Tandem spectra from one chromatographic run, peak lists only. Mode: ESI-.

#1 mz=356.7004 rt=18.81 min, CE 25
{126.9032, 80%}
{145.0338, 5%}
{222.8484, 5%}
{310.9035, 13%}
{337.7860, 5%}
{356.7004, 100%}

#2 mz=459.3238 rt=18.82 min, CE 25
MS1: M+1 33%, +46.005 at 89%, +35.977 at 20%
{111.0001, 2%}
{158.1783, 2%}
{235.9704, 3%}
{265.1463, 9%}
{323.1045, 2%}
{359.1838, 2%}
{370.0088, 3%}
{384.1337, 3%}
{392.8553, 2%}
{393.1545, 2%}
{422.9909, 3%}
{459.3241, 100%}

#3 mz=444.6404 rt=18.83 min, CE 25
{90.0303, 3%}
{126.9032, 100%}
{228.9121, 6%}

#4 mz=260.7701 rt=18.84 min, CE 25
{125.0954, 12%}
{126.9031, 100%}
{187.0958, 29%}
{234.1248, 3%}
{260.7701, 86%}

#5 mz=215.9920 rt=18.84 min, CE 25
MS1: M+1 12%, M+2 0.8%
{125.8714, 5%}
{144.0069, 2%}
{157.8612, 5%}
{215.9916, 100%}

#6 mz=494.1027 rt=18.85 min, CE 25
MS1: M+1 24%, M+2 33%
{110.9388, 4%}
{126.9036, 3%}
{186.8683, 3%}
{188.7826, 3%}
{204.8366, 3%}
{220.8515, 8%}
{222.8485, 22%}
{332.2386, 3%}
{401.8085, 4%}
{456.1299, 45%}
{458.1270, 100%}
{494.1023, 69%}

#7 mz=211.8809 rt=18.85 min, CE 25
{126.9032, 100%}
{211.8808, 24%}

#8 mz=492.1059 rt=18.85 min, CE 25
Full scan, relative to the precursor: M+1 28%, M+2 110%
{92.8807, 2%}
{169.9264, 2%}
{202.8416, 3%}
{220.8513, 23%}
{228.8828, 5%}
{456.1293, 100%}
{492.1054, 45%}

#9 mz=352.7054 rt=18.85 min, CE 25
{101.0836, 2%}
{126.9031, 62%}
{146.9367, 7%}
{218.8672, 3%}
{352.7051, 100%}

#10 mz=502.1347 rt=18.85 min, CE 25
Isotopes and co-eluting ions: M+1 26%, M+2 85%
{144.8882, 4%}
{220.8516, 27%}
{328.3458, 3%}
{456.1292, 100%}

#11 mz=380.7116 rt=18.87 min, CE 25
{126.9032, 100%}
{380.7114, 57%}

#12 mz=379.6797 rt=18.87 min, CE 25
{91.0164, 2%}
{126.9032, 8%}
{229.1454, 2%}
{229.1677, 4%}
{252.7756, 100%}
{379.6818, 4%}

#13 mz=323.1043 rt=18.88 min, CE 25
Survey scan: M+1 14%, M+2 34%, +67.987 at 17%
{126.9032, 4%}
{186.8578, 4%}
{263.8875, 2%}
{265.1460, 100%}
{323.1048, 12%}

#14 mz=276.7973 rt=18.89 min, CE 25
{92.9262, 2%}
{126.9032, 37%}
{276.7972, 100%}

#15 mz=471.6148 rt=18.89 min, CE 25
{97.0640, 8%}
{126.9037, 4%}
{159.0651, 3%}
{215.0900, 4%}
{229.8344, 2%}
{233.1013, 3%}
{255.2319, 7%}
{344.6617, 4%}
{344.7108, 100%}
{344.7598, 2%}

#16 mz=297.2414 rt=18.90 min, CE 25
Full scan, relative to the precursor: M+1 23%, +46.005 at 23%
{83.9344, 2%}
{92.9262, 14%}
{102.9549, 5%}
{110.9272, 2%}
{126.9032, 2%}
{126.9982, 2%}
{132.0149, 2%}
{211.8801, 2%}
{297.2410, 100%}

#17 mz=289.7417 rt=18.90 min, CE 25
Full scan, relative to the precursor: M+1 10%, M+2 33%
{162.8373, 100%}
{177.9111, 11%}
{221.9012, 4%}
{289.7415, 4%}

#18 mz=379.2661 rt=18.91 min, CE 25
{77.0581, 22%}
{93.0761, 18%}
{104.0892, 21%}
{110.9276, 22%}
{126.9033, 36%}
{174.9541, 88%}
{184.8615, 100%}
{252.7763, 42%}
{256.1088, 19%}

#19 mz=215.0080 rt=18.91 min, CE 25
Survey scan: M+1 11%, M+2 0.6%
{214.9595, 1%}
{214.9691, 1%}
{215.0079, 100%}
{215.0569, 1%}
{215.1268, 1%}

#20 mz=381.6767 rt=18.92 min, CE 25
{76.9257, 3%}
{90.9328, 3%}
{112.9949, 3%}
{126.9030, 24%}
{197.7791, 3%}
{226.0279, 3%}
{254.7727, 100%}
{265.1465, 3%}

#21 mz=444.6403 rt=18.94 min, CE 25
{90.9932, 4%}
{113.0225, 5%}
{126.9033, 100%}
{160.8398, 5%}
{228.9261, 5%}
{374.1431, 4%}

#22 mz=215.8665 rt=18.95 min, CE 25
{125.8714, 79%}
{144.0073, 34%}
{157.8612, 100%}

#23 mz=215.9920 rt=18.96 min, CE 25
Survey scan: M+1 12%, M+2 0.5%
{125.8714, 6%}
{144.0071, 2%}
{157.8611, 6%}
{215.9920, 100%}

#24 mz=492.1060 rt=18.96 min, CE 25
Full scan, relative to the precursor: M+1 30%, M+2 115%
{98.8770, 2%}
{101.0410, 2%}
{202.8415, 2%}
{220.8512, 26%}
{335.2742, 2%}
{456.1292, 100%}
{492.1059, 46%}

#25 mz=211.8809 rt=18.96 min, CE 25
{126.9032, 100%}
{211.8806, 22%}

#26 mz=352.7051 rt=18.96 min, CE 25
{121.8636, 3%}
{126.9032, 65%}
{140.8188, 2%}
{146.9368, 8%}
{147.1052, 2%}
{218.8662, 3%}
{266.0482, 3%}
{267.1394, 3%}
{352.7052, 100%}

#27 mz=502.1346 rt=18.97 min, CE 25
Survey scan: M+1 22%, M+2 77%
{220.8524, 22%}
{380.7977, 3%}
{456.1292, 100%}
{457.1347, 4%}

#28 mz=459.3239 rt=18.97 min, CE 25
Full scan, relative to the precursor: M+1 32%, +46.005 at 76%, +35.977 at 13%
{75.1093, 2%}
{144.8798, 2%}
{162.1488, 2%}
{222.8488, 5%}
{223.8471, 2%}
{228.8168, 4%}
{265.1460, 7%}
{323.1023, 2%}
{422.9925, 3%}
{459.3239, 100%}

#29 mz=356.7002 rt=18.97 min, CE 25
{126.9032, 83%}
{220.8278, 7%}
{222.8487, 7%}
{243.1188, 6%}
{310.9035, 21%}
{336.9844, 7%}
{356.7007, 100%}

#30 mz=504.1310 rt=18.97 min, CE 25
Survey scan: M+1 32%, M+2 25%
{126.9041, 6%}
{222.8488, 22%}
{231.9308, 14%}
{458.1269, 100%}

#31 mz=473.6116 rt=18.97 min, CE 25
{126.9028, 8%}
{184.8619, 9%}
{346.7077, 100%}
{370.9049, 4%}

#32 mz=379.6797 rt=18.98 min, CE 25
{126.9035, 7%}
{174.9538, 2%}
{252.7757, 100%}
{379.6787, 4%}

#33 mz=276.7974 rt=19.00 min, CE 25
{92.9263, 1%}
{126.9032, 37%}
{276.7973, 100%}

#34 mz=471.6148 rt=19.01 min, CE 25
{97.0644, 7%}
{126.9032, 5%}
{159.0644, 3%}
{255.2307, 5%}
{344.6624, 3%}
{344.7109, 100%}

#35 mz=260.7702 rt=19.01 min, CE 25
{96.9489, 3%}
{110.9311, 4%}
{125.0953, 13%}
{126.9031, 100%}
{151.1132, 3%}
{187.0959, 34%}
{202.9380, 3%}
{260.7701, 86%}

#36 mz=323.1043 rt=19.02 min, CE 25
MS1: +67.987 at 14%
{102.9549, 3%}
{186.8601, 2%}
{265.1129, 2%}
{265.1460, 100%}
{265.1783, 3%}
{323.1047, 8%}

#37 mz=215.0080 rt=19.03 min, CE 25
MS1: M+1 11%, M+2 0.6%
{214.9584, 1%}
{215.0079, 100%}

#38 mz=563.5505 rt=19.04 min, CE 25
{207.0969, 74%}
{297.2119, 79%}
{314.8544, 81%}
{320.0731, 76%}
{339.1476, 74%}
{476.3089, 72%}
{563.5432, 100%}

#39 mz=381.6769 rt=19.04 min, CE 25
{126.9032, 31%}
{181.0349, 4%}
{229.9022, 6%}
{254.7729, 100%}
{254.8017, 6%}
{265.1455, 7%}

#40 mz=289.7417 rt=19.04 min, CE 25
{162.8372, 100%}
{177.9110, 12%}
{221.9002, 5%}
{289.7416, 5%}

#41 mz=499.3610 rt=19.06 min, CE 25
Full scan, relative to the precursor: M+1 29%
{110.9252, 10%}
{125.0952, 100%}
{126.9034, 26%}
{159.8099, 9%}
{187.0956, 50%}
{228.9108, 12%}
{228.9324, 11%}
{243.1220, 45%}
{255.2306, 93%}
{261.1328, 50%}
{265.1442, 9%}
{394.0937, 9%}
{499.3626, 41%}

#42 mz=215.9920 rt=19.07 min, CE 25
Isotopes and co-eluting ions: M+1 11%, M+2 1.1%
{125.8714, 6%}
{144.0073, 2%}
{157.8612, 6%}
{215.9916, 100%}

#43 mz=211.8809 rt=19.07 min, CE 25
{126.9032, 100%}
{211.8807, 22%}

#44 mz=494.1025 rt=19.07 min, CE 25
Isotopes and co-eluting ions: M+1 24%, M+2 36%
{87.0827, 3%}
{94.1180, 3%}
{102.9549, 4%}
{126.9030, 4%}
{161.8349, 3%}
{220.8509, 9%}
{221.8997, 5%}
{222.8490, 19%}
{253.7790, 3%}
{338.1061, 3%}
{456.1293, 43%}
{458.1265, 100%}
{494.1024, 62%}

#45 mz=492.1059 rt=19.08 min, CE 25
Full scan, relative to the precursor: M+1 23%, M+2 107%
{220.8513, 24%}
{228.8718, 3%}
{228.8945, 2%}
{454.1334, 3%}
{456.1294, 100%}
{492.1062, 38%}

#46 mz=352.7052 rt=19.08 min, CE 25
{79.0436, 2%}
{102.9474, 2%}
{126.9032, 66%}
{146.9367, 8%}
{218.8668, 5%}
{299.8692, 2%}
{352.7050, 100%}

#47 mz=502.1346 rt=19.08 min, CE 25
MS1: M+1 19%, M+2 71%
{96.8803, 3%}
{98.0190, 3%}
{110.9246, 4%}
{126.9027, 4%}
{132.0659, 3%}
{168.0175, 4%}
{220.8515, 24%}
{235.7403, 3%}
{456.1291, 100%}
{474.1505, 4%}

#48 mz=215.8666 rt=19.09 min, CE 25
{125.8715, 76%}
{144.0073, 29%}
{157.8613, 100%}

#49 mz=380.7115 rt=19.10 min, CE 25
{126.9032, 100%}
{380.7115, 53%}

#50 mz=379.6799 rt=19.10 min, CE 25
{126.9034, 8%}
{168.0347, 3%}
{174.9547, 2%}
{228.8410, 3%}
{234.2871, 2%}
{252.7757, 100%}
{259.0539, 2%}
{379.6802, 3%}

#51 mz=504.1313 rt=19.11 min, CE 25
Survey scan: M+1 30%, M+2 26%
{144.8863, 5%}
{149.0789, 4%}
{187.9402, 4%}
{222.8490, 22%}
{230.7400, 4%}
{231.9310, 12%}
{299.9174, 5%}
{415.2580, 4%}
{458.1262, 100%}
{500.3421, 3%}

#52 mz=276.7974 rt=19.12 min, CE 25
{92.9261, 1%}
{126.9032, 37%}
{276.7973, 100%}

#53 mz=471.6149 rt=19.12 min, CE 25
{97.0641, 7%}
{126.9036, 4%}
{215.0898, 4%}
{233.1010, 3%}
{255.2319, 6%}
{344.6619, 3%}
{344.7110, 100%}
{344.7599, 3%}

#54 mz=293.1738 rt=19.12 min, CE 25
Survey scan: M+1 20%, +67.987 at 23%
{76.0475, 3%}
{120.0160, 2%}
{126.9035, 11%}
{193.1581, 4%}
{205.9650, 3%}
{220.1447, 17%}
{221.1529, 76%}
{236.1034, 100%}
{249.1826, 4%}
{293.1756, 58%}

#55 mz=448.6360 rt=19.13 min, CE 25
{114.5158, 5%}
{126.9033, 55%}
{152.6384, 6%}
{227.7181, 12%}
{301.5460, 9%}
{379.3777, 6%}
{448.6359, 100%}

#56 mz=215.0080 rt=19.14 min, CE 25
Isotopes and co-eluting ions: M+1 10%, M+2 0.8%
{215.0079, 100%}
{215.0470, 1%}
{215.0571, 1%}

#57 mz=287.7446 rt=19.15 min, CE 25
{160.8403, 100%}
{287.7437, 5%}

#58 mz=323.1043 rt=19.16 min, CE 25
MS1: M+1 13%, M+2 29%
{102.9555, 2%}
{126.9029, 2%}
{186.8580, 2%}
{265.1460, 100%}
{265.1785, 4%}
{323.1049, 11%}

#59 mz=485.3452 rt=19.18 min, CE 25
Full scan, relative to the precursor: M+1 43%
{111.0796, 79%}
{126.9040, 20%}
{157.0950, 14%}
{173.0807, 47%}
{229.1065, 50%}
{247.1183, 48%}
{255.2313, 100%}
{265.1466, 18%}
{485.3450, 45%}

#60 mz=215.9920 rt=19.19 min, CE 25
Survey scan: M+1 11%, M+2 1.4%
{125.8714, 6%}
{144.0073, 2%}
{157.8612, 6%}
{215.9916, 100%}

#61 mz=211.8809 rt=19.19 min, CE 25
{126.9032, 100%}
{211.8807, 22%}

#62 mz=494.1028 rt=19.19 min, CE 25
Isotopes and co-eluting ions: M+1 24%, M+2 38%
{119.9444, 3%}
{126.9031, 3%}
{220.8510, 10%}
{221.9007, 7%}
{222.8486, 20%}
{273.0303, 3%}
{456.1289, 43%}
{458.1267, 100%}
{494.1036, 68%}

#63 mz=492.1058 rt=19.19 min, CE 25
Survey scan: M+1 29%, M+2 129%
{135.0686, 2%}
{217.8657, 2%}
{220.8516, 22%}
{228.8868, 3%}
{313.2388, 2%}
{363.0354, 2%}
{454.1318, 2%}
{456.1294, 100%}
{492.1055, 41%}

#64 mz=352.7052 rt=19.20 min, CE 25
{126.9032, 71%}
{146.9366, 7%}
{276.0713, 2%}
{352.7053, 100%}

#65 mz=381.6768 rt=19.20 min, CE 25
{119.9458, 3%}
{126.9032, 23%}
{176.9280, 2%}
{227.0173, 7%}
{227.0404, 3%}
{254.7424, 5%}
{254.7728, 100%}
{265.1466, 4%}
{307.2671, 2%}
{323.1024, 3%}
{381.6776, 5%}

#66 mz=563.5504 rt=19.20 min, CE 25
{91.0129, 76%}
{144.8792, 100%}
{165.8308, 88%}
{363.2961, 88%}

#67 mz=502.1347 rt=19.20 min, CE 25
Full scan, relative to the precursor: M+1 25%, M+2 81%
{126.9020, 4%}
{148.8771, 4%}
{208.9250, 4%}
{220.8519, 21%}
{456.1295, 100%}

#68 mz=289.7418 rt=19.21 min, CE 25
{162.8372, 100%}
{162.8605, 2%}
{177.9108, 11%}
{221.9003, 6%}
{289.7432, 4%}

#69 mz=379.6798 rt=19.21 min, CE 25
{126.9034, 8%}
{229.1577, 3%}
{252.7757, 100%}
{379.6782, 5%}

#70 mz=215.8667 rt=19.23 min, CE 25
{125.8714, 74%}
{144.0072, 28%}
{157.8613, 100%}

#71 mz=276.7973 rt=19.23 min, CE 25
{92.9260, 1%}
{126.9032, 38%}
{276.7972, 100%}

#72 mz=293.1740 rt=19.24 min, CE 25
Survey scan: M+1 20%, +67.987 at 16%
{126.9037, 10%}
{156.8937, 4%}
{163.8366, 3%}
{193.1575, 5%}
{203.0798, 3%}
{220.1446, 16%}
{221.1529, 78%}
{236.1037, 100%}
{262.2067, 3%}
{293.1761, 62%}

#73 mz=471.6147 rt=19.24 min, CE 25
{97.0642, 11%}
{126.9035, 6%}
{154.9121, 2%}
{159.0643, 5%}
{215.0901, 6%}
{233.1010, 5%}
{255.2316, 11%}
{344.6629, 3%}
{344.7109, 100%}
{344.7609, 2%}

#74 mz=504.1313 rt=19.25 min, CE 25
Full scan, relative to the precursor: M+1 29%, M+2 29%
{80.0579, 4%}
{92.9662, 3%}
{187.9393, 5%}
{204.8362, 4%}
{221.2605, 3%}
{222.8493, 21%}
{231.9297, 13%}
{299.9173, 4%}
{430.9256, 3%}
{458.1268, 100%}

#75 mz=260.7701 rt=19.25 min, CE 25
{125.0954, 11%}
{126.9032, 100%}
{187.0957, 28%}
{260.7704, 72%}

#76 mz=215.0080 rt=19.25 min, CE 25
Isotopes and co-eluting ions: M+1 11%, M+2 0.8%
{215.0079, 100%}
{215.0472, 1%}
{215.0569, 1%}
{215.1268, 1%}

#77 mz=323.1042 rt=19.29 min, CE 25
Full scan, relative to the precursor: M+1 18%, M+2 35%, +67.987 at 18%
{102.9552, 2%}
{126.9044, 3%}
{127.9769, 2%}
{128.9348, 2%}
{168.0284, 2%}
{232.0877, 3%}
{265.1461, 100%}
{265.1793, 4%}
{323.1037, 12%}

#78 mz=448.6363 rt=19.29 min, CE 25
{77.6634, 3%}
{92.5350, 3%}
{111.6511, 3%}
{121.4970, 3%}
{126.9031, 46%}
{229.9503, 6%}
{241.3699, 3%}
{301.5365, 4%}
{448.6358, 100%}

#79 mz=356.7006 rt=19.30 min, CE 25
{126.9031, 66%}
{222.8478, 6%}
{310.9024, 11%}
{356.7005, 100%}

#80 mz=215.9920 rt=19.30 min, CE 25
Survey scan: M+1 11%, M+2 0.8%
{125.8715, 5%}
{144.0072, 2%}
{157.8612, 5%}
{215.9915, 100%}

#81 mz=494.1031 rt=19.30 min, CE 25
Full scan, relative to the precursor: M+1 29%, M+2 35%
{79.0505, 3%}
{104.0936, 3%}
{126.9024, 3%}
{177.9107, 4%}
{220.8506, 10%}
{221.9009, 6%}
{222.8485, 20%}
{231.9296, 3%}
{231.9527, 4%}
{252.9918, 3%}
{357.8690, 4%}
{456.1294, 39%}
{458.1268, 100%}
{494.1021, 59%}

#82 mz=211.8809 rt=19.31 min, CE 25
{126.9032, 100%}
{211.8807, 22%}

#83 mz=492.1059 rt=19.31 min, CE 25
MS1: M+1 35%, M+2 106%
{126.9043, 3%}
{220.8517, 22%}
{228.8757, 5%}
{228.8979, 3%}
{231.8771, 3%}
{454.1294, 3%}
{456.1298, 100%}
{492.1067, 45%}

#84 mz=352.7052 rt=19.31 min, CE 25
{126.9031, 62%}
{146.9369, 6%}
{218.8668, 5%}
{228.9202, 3%}
{352.7052, 100%}

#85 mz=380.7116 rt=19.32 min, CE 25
{126.9032, 100%}
{380.7117, 62%}

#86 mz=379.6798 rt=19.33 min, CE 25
{126.9037, 8%}
{229.1625, 3%}
{252.7758, 100%}
{275.7053, 3%}
{379.6776, 3%}

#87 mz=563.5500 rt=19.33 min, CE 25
{126.9030, 59%}
{216.2158, 42%}
{436.7142, 100%}
{563.5517, 54%}

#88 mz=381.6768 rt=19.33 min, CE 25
{126.9034, 28%}
{156.8018, 3%}
{233.0264, 3%}
{254.7728, 100%}
{267.2362, 3%}
{323.1031, 4%}
{348.8113, 3%}
{378.7926, 3%}

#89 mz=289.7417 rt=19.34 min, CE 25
{115.9187, 4%}
{162.8373, 100%}
{168.0352, 2%}
{177.9111, 14%}
{215.1269, 3%}
{221.8999, 6%}
{289.7421, 5%}

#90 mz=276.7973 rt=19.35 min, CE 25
{92.9261, 2%}
{126.9032, 42%}
{204.9376, 1%}
{276.7972, 100%}

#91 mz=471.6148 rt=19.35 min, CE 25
{75.9116, 2%}
{97.0639, 15%}
{113.0223, 4%}
{126.9035, 5%}
{159.0646, 5%}
{233.1006, 8%}
{255.2312, 13%}
{322.8353, 3%}
{344.6616, 4%}
{344.7108, 100%}
{408.1463, 2%}

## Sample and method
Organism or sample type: Mus musculus
Mass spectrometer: Thermo Q Exactive Plus Orbitrap
Run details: material: liver; genotype: wild type; time: 16 weeks; treatment: normal diet; method: negative mode, reversed phase C18; chromatography: Reversed phase; ACQUITY UPLC CSH C18 (100 x 2.1mm,1.7um)
Dataset: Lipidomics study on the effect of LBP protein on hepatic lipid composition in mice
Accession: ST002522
